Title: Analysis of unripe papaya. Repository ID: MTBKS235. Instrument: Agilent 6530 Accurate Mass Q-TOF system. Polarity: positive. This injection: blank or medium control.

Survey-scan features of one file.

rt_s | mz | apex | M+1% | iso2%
2253 | 460.366 | 1.4e3 | - | -
2253 | 408.310 | 2.3e3 | - | -
2254 | 391.281 | 1.9e3 | - | -
2256 | 391.285 | 1.9e3 | - | -
2256 | 239.131 | 1.8e3 | - | -
2256 | 616.462 | 1.6e3 | - | -
2256 | 246.243 | 1.3e3 | - | -
2257 | 226.180 | 1.2e3 | - | -
2257 | 418.361 | 1.4e3 | - | -
2258 | 368.425 | 2.1e3 | - | -
2258 | 228.196 | 1.4e3 | - | -
2259 | 506.372 | 1.2e3 | - | -
2260 | 246.242 | 1.2e3 | - | -
2260 | 239.129 | 1.9e3 | - | -
2260 | 694.140 | 2.4e3 | 40 | -
2261 | 352.305 | 1.9e3 | - | -
2262 | 368.424 | 2.1e3 | - | -
2263 | 616.461 | 1.9e3 | - | -
2264 | 484.384 | 2.3e3 | - | -
2264 | 424.285 | 1.3e3 | - | -
2265 | 408.310 | 2.3e3 | - | -
2266 | 239.128 | 2.0e3 | - | -
2267 | 141.112 | 1.3e3 | - | -
2268 | 424.279 | 1.2e3 | - | -
2269 | 393.207 | 1.5e3 | - | -
2270 | 130.159 | 1.9e3 | - | -
2271 | 284.298 | 1.3e3 | - | -
2271 | 924.013 | 2.4e3 | - | -
2271 | 246.241 | 1.5e3 | - | -
2272 | 391.282 | 2.1e3 | - | -
2273 | 142.098 | 1.4e3 | - | -
2273 | 284.293 | 1.2e3 | - | -
2274 | 226.179 | 1.4e3 | - | -
2275 | 419.319 | 1.8e3 | - | -
2275 | 228.195 | 1.4e3 | - | -
2276 | 408.310 | 2.1e3 | - | -
2276 | 424.361 | 1.2e3 | - | -
2277 | 424.283 | 1.5e3 | - | -
2278 | 368.425 | 1.6e3 | - | -
2279 | 142.097 | 1.3e3 | - | -
2279 | 228.192 | 1.4e3 | - | -
2280 | 408.315 | 2.2e3 | - | -
2280 | 158.963 | 1.8e3 | - | -
2283 | 246.241 | 1.5e3 | - | -
2283 | 419.312 | 1.4e3 | - | -
2283 | 748.037 | 1.8e3 | - | -
2283 | 424.287 | 1.2e3 | - | -
2283 | 228.196 | 1.7e3 | - | -
2284 | 274.273 | 2.1e3 | - | -
2285 | 694.140 | 2.3e3 | 49 | -
2285 | 419.317 | 1.5e3 | - | -
2286 | 572.433 | 2.2e3 | - | -
2286 | 408.307 | 2.1e3 | - | -
2287 | 246.241 | 1.3e3 | - | -
2287 | 656.507 | 1.5e3 | - | -
2290 | 239.130 | 1.6e3 | - | -
2291 | 142.097 | 1.3e3 | - | -
2291 | 391.284 | 2.0e3 | - | -
2292 | 218.210 | 1.9e3 | - | -
2292 | 694.141 | 2.3e3 | - | -
2292 | 424.283 | 1.2e3 | - | -
2293 | 468.388 | 1.2e3 | - | -
2295 | 391.286 | 1.8e3 | - | -
2296 | 424.281 | 1.4e3 | - | -
2297 | 359.314 | 2.0e3 | - | -
2297 | 228.194 | 1.4e3 | - | -
2297 | 528.411 | 2.0e3 | 29 | -
2297 | 368.424 | 1.4e3 | - | -
2299 | 488.394 | 1.2e3 | - | -
2299 | 408.311 | 2.3e3 | - | -
2300 | 163.075 | 2.0e3 | - | -
2301 | 239.128 | 2.3e3 | - | -
2301 | 419.315 | 1.4e3 | - | -
2302 | 616.459 | 2.0e3 | - | -
2302 | 352.306 | 1.6e3 | - | -
2302 | 142.098 | 1.4e3 | - | -
2303 | 158.963 | 1.5e3 | - | -
2304 | 274.273 | 2.0e3 | - | -
2305 | 391.283 | 2.2e3 | - | -
2305 | 924.014 | 2.2e3 | - | -
2305 | 246.241 | 1.5e3 | - | -
2306 | 141.113 | 1.3e3 | - | -
2307 | 748.038 | 1.9e3 | - | -
2307 | 528.409 | 1.8e3 | - | -
2309 | 396.331 | 2.3e3 | - | -
2309 | 628.192 | 1.3e3 | - | -
2310 | 274.272 | 2.0e3 | - | -
2310 | 424.283 | 1.4e3 | - | -
2311 | 239.131 | 1.4e3 | - | -
2311 | 158.963 | 1.5e3 | - | -
2312 | 528.413 | 1.8e3 | - | -
2312 | 694.141 | 2.1e3 | - | -
2321 | 748.038 | 2.0e3 | - | -
2322 | 239.128 | 1.9e3 | - | -
2323 | 368.424 | 1.3e3 | - | -
2323 | 246.241 | 1.3e3 | - | -
2326 | 352.305 | 1.9e3 | - | -
2327 | 924.015 | 2.2e3 | - | -
2327 | 488.393 | 1.6e3 | - | -
2327 | 506.370 | 1.2e3 | - | -
2327 | 572.432 | 1.8e3 | - | -
2328 | 218.210 | 2.0e3 | - | -
2328 | 424.283 | 1.5e3 | - | -
2329 | 274.273 | 1.8e3 | - | -
2330 | 408.309 | 2.3e3 | - | -
2330 | 158.963 | 1.4e3 | - | -
2330 | 246.243 | 1.3e3 | - | -
2331 | 572.426 | 2.0e3 | - | -
2333 | 158.963 | 1.6e3 | - | -
2333 | 424.280 | 1.4e3 | - | -
2335 | 408.313 | 1.8e3 | - | -
2336 | 616.462 | 1.4e3 | - | -
2337 | 427.376 | 2.0e3 | 34 | -
2337 | 239.129 | 1.7e3 | - | -
2339 | 484.384 | 2.2e3 | - | -
2341 | 424.282 | 1.3e3 | - | -
2342 | 688.500 | 1.5e3 | - | -
2342 | 142.098 | 1.3e3 | - | -
2342 | 695.145 | 1.2e3 | - | -
2343 | 424.358 | 1.3e3 | - | -
2345 | 274.273 | 2.1e3 | - | -
2346 | 616.465 | 1.4e3 | - | -
2347 | 158.964 | 1.5e3 | - | -
2348 | 239.127 | 1.4e3 | - | -
2348 | 924.015 | 2.3e3 | - | -
2349 | 528.410 | 1.9e3 | - | -
2349 | 641.589 | 1.6e3 | - | -
2350 | 352.303 | 1.2e3 | - | -
2350 | 218.211 | 2.1e3 | - | -
2350 | 246.239 | 1.4e3 | - | -
2351 | 408.310 | 2.3e3 | - | -
2352 | 748.037 | 2.1e3 | - | -
2352 | 246.242 | 1.3e3 | - | -
2353 | 694.141 | 2.4e3 | - | -
2353 | 396.329 | 2.2e3 | - | -
2354 | 656.527 | 1.3e3 | - | -
2357 | 274.274 | 1.8e3 | - | -
2358 | 396.330 | 2.0e3 | - | -
2359 | 408.311 | 2.1e3 | - | -
2359 | 142.098 | 1.4e3 | - | -
2359 | 246.241 | 1.8e3 | - | -
2359 | 572.431 | 1.8e3 | - | -
2360 | 424.282 | 1.3e3 | - | -
2360 | 612.504 | 1.3e3 | - | -
2362 | 396.331 | 2.4e3 | - | -
2365 | 391.284 | 2.0e3 | - | -
2366 | 163.077 | 1.5e3 | - | -
2366 | 568.477 | 1.6e3 | - | -
2367 | 274.273 | 1.9e3 | - | -
2368 | 218.210 | 1.9e3 | - | -
2369 | 502.410 | 1.8e3 | - | -
2369 | 239.126 | 1.7e3 | - | -
2370 | 524.452 | 1.4e3 | - | -
2372 | 502.406 | 1.5e3 | - | -
2372 | 694.140 | 2.3e3 | - | -
2372 | 572.435 | 1.7e3 | - | -
2374 | 158.964 | 1.8e3 | - | -
2374 | 695.143 | 1.3e3 | - | -
2374 | 427.376 | 1.9e3 | - | -
2375 | 924.014 | 2.4e3 | - | -
2375 | 218.211 | 2.1e3 | - | -
2375 | 391.287 | 1.6e3 | - | -
2375 | 408.312 | 2.0e3 | - | -
2375 | 748.037 | 1.8e3 | - | -
2375 | 528.410 | 1.8e3 | 44 | -
2376 | 502.405 | 1.4e3 | - | -
2376 | 480.424 | 1.7e3 | - | -
2378 | 924.015 | 2.3e3 | - | -
2378 | 218.211 | 1.9e3 | - | -
2378 | 436.398 | 1.5e3 | - | -
2380 | 142.098 | 1.3e3 | - | -
2380 | 239.128 | 1.9e3 | - | -
2381 | 616.461 | 1.3e3 | - | -
2383 | 424.283 | 1.4e3 | - | -
2383 | 274.273 | 2.2e3 | - | -
2383 | 616.468 | 1.5e3 | - | -
2385 | 246.239 | 1.3e3 | - | -
2386 | 641.590 | 1.4e3 | - | -
2387 | 408.308 | 2.1e3 | - | -
2388 | 484.383 | 2.1e3 | - | -
2389 | 158.964 | 1.8e3 | - | -
2389 | 246.242 | 1.3e3 | - | -
2389 | 660.492 | 1.2e3 | - | -
2390 | 694.141 | 2.2e3 | - | -
2390 | 424.360 | 1.2e3 | - | -
2390 | 572.435 | 1.5e3 | - | -
2392 | 641.587 | 1.2e3 | - | -
2393 | 408.309 | 2.0e3 | - | -
2395 | 408.314 | 1.7e3 | - | -
2395 | 616.463 | 1.4e3 | - | -
2395 | 424.280 | 1.3e3 | - | -
2398 | 408.309 | 2.1e3 | - | -
2398 | 274.273 | 2.0e3 | - | -
2398 | 748.038 | 2.0e3 | - | -
2400 | 239.130 | 1.6e3 | - | -
2400 | 239.126 | 1.5e3 | - | -
2400 | 218.210 | 1.8e3 | - | -
2402 | 158.963 | 1.8e3 | - | -
2402 | 440.357 | 2.2e3 | - | -
2402 | 352.305 | 1.6e3 | - | -
2404 | 427.379 | 1.5e3 | - | -
2405 | 408.310 | 2.0e3 | - | -
2408 | 748.038 | 1.9e3 | - | -
2409 | 484.384 | 2.0e3 | - | -
2410 | 218.211 | 1.9e3 | - | -
2410 | 427.376 | 1.7e3 | - | -
2413 | 440.358 | 2.3e3 | - | -
2415 | 352.306 | 1.4e3 | - | -
2415 | 427.376 | 1.7e3 | 42 | -
2416 | 371.316 | 1.8e3 | - | -
2417 | 408.311 | 2.2e3 | - | -
2418 | 371.313 | 2.4e3 | - | -
2418 | 408.309 | 2.2e3 | - | -
2418 | 371.317 | 2.2e3 | - | -
2419 | 274.273 | 2.0e3 | - | -
2419 | 528.411 | 1.9e3 | - | -
2419 | 246.242 | 1.3e3 | - | -
2420 | 572.435 | 2.0e3 | - | -
2420 | 239.131 | 1.2e3 | - | -
2420 | 694.142 | 2.2e3 | - | -
2420 | 371.312 | 1.8e3 | - | -
2421 | 424.281 | 1.6e3 | - | -
2421 | 163.075 | 1.3e3 | - | -
2421 | 239.127 | 1.5e3 | - | -
2423 | 371.317 | 1.2e3 | - | -
2423 | 924.018 | 1.7e3 | - | -
2424 | 246.244 | 1.2e3 | - | -
2424 | 484.383 | 2.1e3 | - | -
2425 | 279.158 | 1.7e3 | - | -
2426 | 113.133 | 1.5e3 | - | -
2427 | 429.239 | 1.5e3 | - | -
2427 | 230.248 | 1.4e3 | - | -
2428 | 436.343 | 2.1e3 | - | -
2428 | 803.540 | 1.3e3 | 81 | -
2428 | 279.159 | 2.4e3 | - | -
2428 | 167.033 | 1.4e3 | - | -
2428 | 158.964 | 1.6e3 | - | -
2429 | 246.242 | 1.4e3 | - | -
2430 | 393.291 | 2.3e3 | - | -
2430 | 429.237 | 1.4e3 | - | -
2430 | 352.305 | 1.4e3 | - | -
2430 | 142.097 | 1.3e3 | - | -
2434 | 163.075 | 1.5e3 | - | -
2435 | 424.282 | 1.4e3 | - | -
2435 | 141.112 | 1.3e3 | - | -
2436 | 239.131 | 1.2e3 | - | -
2438 | 274.273 | 2.1e3 | - | -
2438 | 506.369 | 1.3e3 | - | -
2442 | 239.128 | 1.5e3 | - | -
2442 | 246.241 | 1.2e3 | - | -
2443 | 424.281 | 1.5e3 | - | -
2443 | 408.309 | 2.5e3 | - | -
2446 | 408.307 | 1.9e3 | - | -
2448 | 473.440 | 1.2e3 | - | -
2449 | 694.141 | 2.3e3 | - | -
2449 | 185.116 | 2.0e3 | - | -
2449 | 572.437 | 1.5e3 | - | -
2450 | 230.244 | 1.4e3 | - | -
2450 | 218.211 | 1.8e3 | - | -
2450 | 246.242 | 1.4e3 | - | -
2451 | 695.145 | 1.2e3 | - | -
2451 | 352.304 | 1.4e3 | - | -
2452 | 163.074 | 1.3e3 | - | -
2453 | 473.434 | 1.8e3 | - | -
2453 | 616.463 | 1.2e3 | - | -
2455 | 473.438 | 2.0e3 | - | -
2455 | 458.418 | 2.2e3 | 38 | -
2455 | 274.275 | 1.7e3 | - | -
2457 | 748.037 | 1.9e3 | - | -
2459 | 103.955 | 1.2e3 | - | -
2459 | 500.466 | 1.9e3 | - | -
2459 | 131.162 | 1.7e3 | - | -
2462 | 111.092 | 1.2e3 | - | -
2464 | 102.127 | 2.3e3 | - | -
2465 | 408.307 | 1.9e3 | - | -
2466 | 246.242 | 1.4e3 | - | -
2468 | 572.436 | 1.3e3 | - | -
2469 | 305.302 | 1.2e3 | - | -
2469 | 666.608 | 1.3e3 | - | -
2469 | 246.240 | 1.2e3 | - | -
2469 | 97.077 | 1.9e3 | - | -
2470 | 326.376 | 1.3e3 | - | -
2470 | 408.308 | 1.9e3 | - | -
2471 | 188.200 | 2.4e3 | - | -
2473 | 340.393 | 2.0e3 | - | -
2473 | 155.130 | 1.9e3 | - | -
2473 | 610.577 | 1.3e3 | - | -
2474 | 274.273 | 2.0e3 | - | -
2475 | 572.433 | 1.5e3 | - | -
2475 | 458.418 | 1.5e3 | - | -
2476 | 246.242 | 1.3e3 | - | -
2476 | 695.146 | 1.4e3 | - | -
2476 | 214.251 | 1.2e3 | - | -
2478 | 450.362 | 1.5e3 | - | -
2479 | 305.302 | 1.8e3 | - | -
2479 | 340.394 | 1.6e3 | - | -
2481 | 408.309 | 2.0e3 | 44 | -
2481 | 413.266 | 1.5e3 | - | -
2481 | 528.410 | 1.7e3 | - | -
2481 | 667.605 | 1.2e3 | - | -
2482 | 258.278 | 1.2e3 | - | -
2483 | 667.610 | 1.3e3 | - | -
2483 | 444.399 | 1.3e3 | - | -
2484 | 413.267 | 1.6e3 | - | -
2484 | 215.122 | 1.5e3 | - | -
2485 | 638.606 | 1.3e3 | - | -
2485 | 215.126 | 1.4e3 | - | -
2487 | 115.086 | 1.6e3 | - | -
2487 | 610.576 | 1.9e3 | 50 | -
2487 | 616.462 | 1.3e3 | - | -
2487 | 748.038 | 1.9e3 | - | -
2487 | 218.210 | 1.8e3 | - | -
2488 | 274.273 | 2.3e3 | - | -
2488 | 158.963 | 1.8e3 | - | -
2488 | 369.427 | 1.4e3 | - | -
2489 | 215.124 | 1.7e3 | - | -
2489 | 141.113 | 1.3e3 | - | -
2489 | 246.241 | 1.3e3 | - | -
2490 | 668.615 | 2.4e3 | - | -
2490 | 340.390 | 2.2e3 | - | -
2490 | 413.267 | 1.6e3 | - | -
2491 | 528.414 | 1.4e3 | - | -
2493 | 218.211 | 1.8e3 | - | -
2493 | 239.128 | 1.5e3 | - | -
2493 | 572.435 | 1.7e3 | - | -
2493 | 246.240 | 1.3e3 | - | -
2494 | 605.141 | 1.3e3 | - | -
2494 | 667.610 | 1.3e3 | - | -
2494 | 424.283 | 1.4e3 | - | -
2499 | 668.620 | 1.4e3 | - | -
2500 | 352.305 | 1.4e3 | - | -
2502 | 528.410 | 1.6e3 | - | -
2503 | 185.103 | 1.8e3 | - | -
2505 | 185.100 | 1.5e3 | - | -
2506 | 215.125 | 2.0e3 | - | -
2506 | 368.425 | 2.1e3 | - | -
2506 | 396.330 | 2.0e3 | - | -
2506 | 616.461 | 1.4e3 | - | -
2507 | 424.281 | 1.3e3 | - | -
2508 | 215.123 | 1.6e3 | - | -
2509 | 158.964 | 1.5e3 | - | -
2509 | 102.083 | 1.2e3 | - | -
2509 | 427.378 | 2.2e3 | - | -
2510 | 274.273 | 2.3e3 | - | -
2510 | 748.037 | 1.8e3 | - | -
2510 | 352.304 | 1.4e3 | - | -
2511 | 137.964 | 1.4e3 | - | -
2512 | 924.015 | 2.4e3 | - | -
2513 | 440.357 | 1.7e3 | - | -
2513 | 98.060 | 1.6e3 | - | -
2513 | 313.364 | 1.2e3 | - | -
2513 | 313.361 | 1.5e3 | - | -
2514 | 694.141 | 2.1e3 | - | -
2514 | 424.287 | 1.2e3 | - | -
2514 | 163.131 | 1.2e3 | - | -
2514 | 246.242 | 1.4e3 | - | -
2515 | 102.087 | 1.5e3 | - | -
2516 | 748.038 | 1.5e3 | - | -
2516 | 158.964 | 1.3e3 | - | -
2517 | 239.129 | 2.2e3 | - | -
2517 | 228.196 | 1.3e3 | - | -
2517 | 427.377 | 2.1e3 | - | -
2518 | 185.097 | 1.8e3 | - | -
2518 | 440.357 | 1.3e3 | - | -
2518 | 218.213 | 1.4e3 | - | -
2519 | 239.127 | 2.1e3 | - | -
2520 | 267.975 | 1.2e3 | - | -
2521 | 183.967 | 1.3e3 | - | -
2521 | 163.075 | 2.2e3 | - | -
2522 | 193.142 | 1.4e3 | - | -
2523 | 239.131 | 1.7e3 | - | -
2523 | 215.125 | 1.4e3 | - | -
2523 | 528.409 | 1.2e3 | - | -
2524 | 157.067 | 1.3e3 | - | -
2525 | 158.081 | 1.9e3 | - | -
2525 | 440.358 | 1.2e3 | - | -
2526 | 239.128 | 2.3e3 | - | -
2526 | 338.341 | 1.4e3 | - | -
2528 | 102.085 | 1.2e3 | - | -
2528 | 408.308 | 2.2e3 | - | -
2528 | 274.272 | 2.0e3 | - | -
2529 | 183.962 | 1.9e3 | - | -
2531 | 748.037 | 1.6e3 | - | -
2531 | 228.195 | 1.5e3 | - | -
2531 | 102.089 | 1.3e3 | - | -
2532 | 185.095 | 2.3e3 | - | -
2532 | 424.282 | 1.3e3 | - | -
2532 | 183.964 | 2.1e3 | - | -
2533 | 158.964 | 1.4e3 | - | -
2533 | 391.282 | 1.7e3 | - | -
2534 | 239.127 | 2.3e3 | - | -
2535 | 99.925 | 1.5e3 | - | -
2537 | 185.097 | 1.8e3 | - | -
2537 | 408.306 | 1.5e3 | - | -
2538 | 748.037 | 1.7e3 | - | -
2538 | 114.091 | 1.5e3 | - | -
2539 | 354.931 | 2.2e3 | - | -
2539 | 141.949 | 1.9e3 | - | -
2539 | 274.273 | 1.6e3 | - | -
2540 | 183.963 | 2.4e3 | - | -
